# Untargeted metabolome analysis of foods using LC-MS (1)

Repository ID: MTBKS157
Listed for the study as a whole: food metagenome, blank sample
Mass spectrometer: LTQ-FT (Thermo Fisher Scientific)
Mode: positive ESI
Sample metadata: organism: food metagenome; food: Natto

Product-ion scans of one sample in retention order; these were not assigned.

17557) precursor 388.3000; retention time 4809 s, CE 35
130.029:2.62|148.054:3.63|342.094:5.50|352.222:18.33|370.280:100.00

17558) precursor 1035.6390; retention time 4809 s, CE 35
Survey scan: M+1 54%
446.729:8.05|500.342:18.93|501.433:51.03|502.560:18.70|518.528:90.19|519.437:100.00|520.397:26.15|532.401:5.45|563.703:4.21|565.150:2.13|588.525:4.64|621.351:4.34|622.314:7.40|678.621:5.58|767.478:2.93|978.190:3.41|1019.641:5.82

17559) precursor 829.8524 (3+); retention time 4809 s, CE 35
496.382:17.91|811.631:13.92|919.477:24.05|963.984:48.19|992.681:20.78|1067.224:14.61|1150.144:29.61|1861.327:13.32|1872.525:12.66|1897.625:36.72|1918.596:19.40|1937.295:24.18|1943.519:21.74|1946.057:12.02|1947.582:11.13|1958.247:58.15|1958.895:21.41|1969.043:17.16|1972.023:41.02|1973.306:14.75|1975.634:11.60|1976.390:12.02|1978.742:11.72|1981.016:19.58|1985.721:100.00|1988.190:47.27|1994.805:15.83|1999.545:44.87

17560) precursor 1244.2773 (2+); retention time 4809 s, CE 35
1765.813:6.86|1826.381:6.35|1852.270:9.02|1866.199:4.26|1884.166:4.86|1887.743:12.21|1889.973:5.15|1894.360:10.19|1895.751:6.75|1928.598:8.67|1929.280:8.75|1936.288:4.20|1943.634:9.98|1948.641:26.10|1953.733:7.31|1960.235:17.69|1961.672:9.05|1963.505:20.83|1967.385:8.80|1969.897:4.44|1977.240:8.92|1979.167:37.72|1979.850:100.00|1982.851:5.96|1989.267:5.02|1991.282:6.29|1992.261:4.04|1994.799:19.56

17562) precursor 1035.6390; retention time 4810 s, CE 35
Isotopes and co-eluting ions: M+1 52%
500.342:25.02|501.305:30.81|502.447:18.92|518.524:76.51|519.471:100.00|520.580:33.40|533.463:5.13|534.689:3.03|584.270:2.88|621.292:3.93|622.272:23.47|702.470:2.69|832.793:8.06|841.077:3.11|875.599:3.82|931.474:10.36|949.410:2.22

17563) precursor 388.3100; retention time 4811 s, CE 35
129.984:2.01|148.026:2.55|342.206:3.64|352.284:14.10|370.291:100.00

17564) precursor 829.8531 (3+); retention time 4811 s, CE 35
496.424:3.07|963.930:3.45|1150.086:2.39|1929.136:3.22|1955.617:3.80|1964.563:5.11|1965.591:14.77|1970.784:2.67|1972.910:3.05|1977.161:3.15|1982.476:4.96|1988.136:2.22|1994.052:100.00|1999.146:3.66

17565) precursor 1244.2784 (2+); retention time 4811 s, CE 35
1723.097:6.52|1834.501:7.14|1843.264:48.75|1864.793:4.21|1873.923:5.06|1916.214:7.01|1923.335:8.29|1933.896:21.26|1934.746:7.89|1937.394:7.24|1941.039:11.11|1942.936:7.14|1950.195:19.35|1957.949:17.88|1964.962:9.38|1969.124:14.97|1970.442:16.54|1973.980:36.69|1976.064:6.80|1976.942:5.84|1982.154:5.71|1984.350:21.45|1988.993:43.48|1989.978:45.58|1993.427:20.95|1995.756:17.88|1997.386:100.00|1998.812:22.18

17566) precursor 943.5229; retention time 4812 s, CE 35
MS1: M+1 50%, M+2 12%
359.313:80.18|563.784:100.00|572.729:16.66|597.944:86.96|678.628:21.45|681.271:36.50|696.422:14.87|709.506:44.38|757.324:68.60|830.562:55.47|834.316:18.18|851.826:37.79

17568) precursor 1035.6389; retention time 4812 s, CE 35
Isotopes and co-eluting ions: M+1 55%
500.359:17.88|501.351:30.62|502.519:13.32|518.464:81.74|519.426:100.00|520.495:54.10|532.288:8.66|533.456:18.35|621.611:11.44|622.404:23.21|623.515:3.03|625.365:2.62|703.515:6.42|871.840:4.25|875.500:3.01|881.115:2.34|881.792:5.11|919.393:5.33|929.323:5.79|977.423:2.80|1008.165:6.45

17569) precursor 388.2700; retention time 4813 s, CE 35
130.009:2.24|148.020:2.51|342.095:2.72|352.238:10.28|370.310:100.00

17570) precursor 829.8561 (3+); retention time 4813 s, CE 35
496.472:4.72|543.388:3.15|919.548:4.53|964.025:17.42|1049.312:3.69|1150.201:3.99|1835.866:4.16|1861.574:13.27|1912.779:7.47|1920.425:9.74|1929.575:6.12|1942.085:4.71|1948.445:3.92|1951.574:3.56|1956.983:15.77|1961.404:3.56|1967.504:3.65|1972.667:54.10|1975.627:4.58|1976.670:4.70|1978.816:5.79|1981.221:10.18|1982.750:22.06|1984.210:100.00|1987.013:9.75|1991.418:10.89|1993.868:51.32|1999.026:24.52

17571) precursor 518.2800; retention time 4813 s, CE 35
184.070:12.68|500.482:100.00

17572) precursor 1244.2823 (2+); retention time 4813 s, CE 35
1890.249:6.70|1898.311:22.34|1903.548:5.52|1915.952:8.24|1921.682:6.29|1927.205:60.40|1931.745:7.13|1936.225:50.15|1940.816:9.05|1944.468:24.56|1946.282:3.84|1949.074:29.15|1955.198:4.65|1959.814:6.64|1961.072:6.05|1971.469:5.67|1972.316:8.52|1973.405:32.98|1976.325:65.48|1979.884:3.23|1981.548:62.60|1982.521:100.00|1989.118:8.96|1990.414:11.74|1992.589:14.50|1995.757:32.30|1996.597:7.46|1998.776:27.29

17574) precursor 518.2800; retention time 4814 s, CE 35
184.048:16.33|500.369:100.00

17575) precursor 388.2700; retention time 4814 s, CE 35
342.215:2.14|352.280:10.33|370.335:100.00

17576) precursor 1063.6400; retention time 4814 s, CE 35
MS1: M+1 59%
449.951:11.21|501.601:43.46|518.474:74.61|623.220:16.87|739.629:100.00|772.749:36.79|785.609:55.03|786.689:47.09|834.881:52.73|871.666:19.17|880.795:55.76|898.830:39.62|916.915:65.72|946.792:28.20|1035.479:26.64|1036.371:51.56|1037.008:18.97|1044.603:27.47

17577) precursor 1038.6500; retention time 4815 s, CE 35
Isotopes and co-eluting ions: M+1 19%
500.527:22.44|501.497:35.23|502.573:26.71|503.482:13.43|517.801:5.66|518.476:46.46|519.437:80.22|520.463:100.00|521.487:30.79|532.344:3.49|533.539:6.45|535.388:5.95|622.458:21.61|623.239:10.78|624.504:4.69|680.298:8.04|691.564:3.44|785.137:4.19|854.199:4.34|873.408:4.66|896.874:3.61|907.446:5.89|931.103:8.85|966.573:3.49|978.111:5.02|979.798:8.50|1016.070:5.53|1020.501:3.60

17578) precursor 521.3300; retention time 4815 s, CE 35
184.116:15.45|184.993:3.55|406.365:2.45|472.471:2.98|498.855:2.40|500.590:2.09|501.779:15.83|502.469:55.08|503.521:100.00

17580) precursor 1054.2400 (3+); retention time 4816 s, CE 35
1762.764:9.83|1854.346:12.67|1858.508:5.29|1870.514:22.16|1894.662:13.57|1914.247:20.72|1926.904:6.24|1935.122:19.63|1936.418:21.04|1943.207:11.16|1943.866:23.96|1944.914:6.60|1948.341:7.48|1951.227:6.27|1952.198:23.38|1961.715:13.46|1968.435:5.35|1971.651:64.40|1972.512:97.31|1977.439:7.88|1981.743:7.41|1984.727:14.32|1986.962:5.72|1988.285:68.99|1991.762:100.00|1994.417:54.30|1995.924:7.61|1999.625:32.03

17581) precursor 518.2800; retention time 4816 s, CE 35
184.093:14.67|500.449:100.00

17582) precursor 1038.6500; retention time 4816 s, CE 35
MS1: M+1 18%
472.217:3.99|501.081:36.21|502.444:36.57|503.403:25.15|518.505:100.00|519.417:73.05|520.379:76.17|521.441:36.60|533.354:4.37|534.403:7.50|621.003:3.73|622.228:4.04|623.287:5.23|624.222:7.92|635.808:2.72|789.349:6.57|797.540:10.30|824.361:6.82|854.573:4.11|884.878:6.31|931.751:21.44|962.916:7.11|976.795:3.97|1020.636:6.14

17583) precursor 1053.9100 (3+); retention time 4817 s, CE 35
1824.308:7.12|1891.167:42.60|1895.980:4.49|1902.149:16.50|1906.692:70.75|1911.766:100.00|1927.249:15.66|1935.213:61.67|1940.674:12.92|1943.033:28.69|1949.952:6.12|1953.749:5.38|1954.536:16.86|1958.966:4.30|1961.589:15.52|1968.686:21.39|1969.355:11.10|1972.671:5.85|1974.153:87.50|1977.398:29.83|1984.477:5.39|1985.901:11.91|1988.434:92.09|1990.118:6.32|1993.545:8.59|1994.763:27.29|1997.389:7.43|1999.899:6.27

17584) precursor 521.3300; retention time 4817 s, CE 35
184.030:11.27|185.123:4.43|186.132:6.19|468.678:2.78|489.353:2.32|501.471:5.14|502.410:54.00|503.490:100.00|509.844:3.33

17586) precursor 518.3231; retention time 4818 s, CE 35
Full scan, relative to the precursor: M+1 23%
184.010:18.41|185.126:2.02|500.389:100.00|501.480:44.38

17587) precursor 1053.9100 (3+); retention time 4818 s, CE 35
1759.047:19.04|1775.660:9.72|1832.354:9.74|1856.907:7.46|1859.080:12.68|1893.468:5.07|1897.214:12.67|1898.423:10.89|1916.151:57.42|1917.162:8.03|1922.542:5.00|1925.267:9.95|1935.426:24.89|1943.555:6.22|1945.458:11.29|1946.156:18.03|1947.382:5.51|1950.020:14.53|1953.795:9.45|1954.944:13.78|1956.275:6.08|1957.736:5.87|1969.238:7.83|1973.702:100.00|1978.627:9.22|1987.880:6.30|1996.085:56.01|1999.857:42.41

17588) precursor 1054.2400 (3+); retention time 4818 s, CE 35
1866.687:12.07|1870.998:4.26|1885.706:12.51|1901.700:16.53|1908.933:7.70|1930.050:63.53|1940.869:5.88|1946.473:4.33|1951.394:4.36|1953.616:3.68|1957.253:4.53|1963.283:3.63|1965.494:5.69|1966.396:4.87|1967.561:3.66|1970.938:4.64|1971.680:3.92|1972.868:6.67|1977.106:8.64|1977.724:42.31|1979.267:11.30|1980.157:7.00|1985.166:8.33|1986.674:65.58|1987.625:3.85|1991.655:100.00|1997.026:23.56|1997.664:17.00

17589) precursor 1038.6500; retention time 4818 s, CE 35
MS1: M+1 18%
337.882:2.89|442.454:4.91|500.455:23.55|501.515:27.59|502.444:41.89|503.233:4.37|518.318:40.09|519.356:100.00|520.472:68.60|521.508:22.29|532.570:8.06|533.399:2.48|535.471:5.59|621.269:2.99|622.307:2.94|623.450:16.54|624.561:2.87|633.299:2.64|808.646:2.75|858.054:2.11|1021.000:2.13

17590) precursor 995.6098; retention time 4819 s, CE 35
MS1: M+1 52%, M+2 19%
415.727:10.90|443.259:36.65|518.548:83.79|537.236:43.19|558.188:26.61|588.985:20.65|622.426:25.44|655.387:16.61|658.360:31.05|689.625:10.44|765.846:12.23|773.579:35.72|786.712:14.23|826.373:61.43|832.709:74.90|854.535:39.67|863.389:68.80|882.775:31.18|907.640:30.96|913.225:26.98|928.281:19.37|933.105:22.27|937.526:33.79|938.147:30.37|947.797:23.06|958.679:24.00|974.973:20.53|977.538:100.00

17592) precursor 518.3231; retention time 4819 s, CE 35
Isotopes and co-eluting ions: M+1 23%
183.993:18.73|500.405:100.00|501.403:41.41
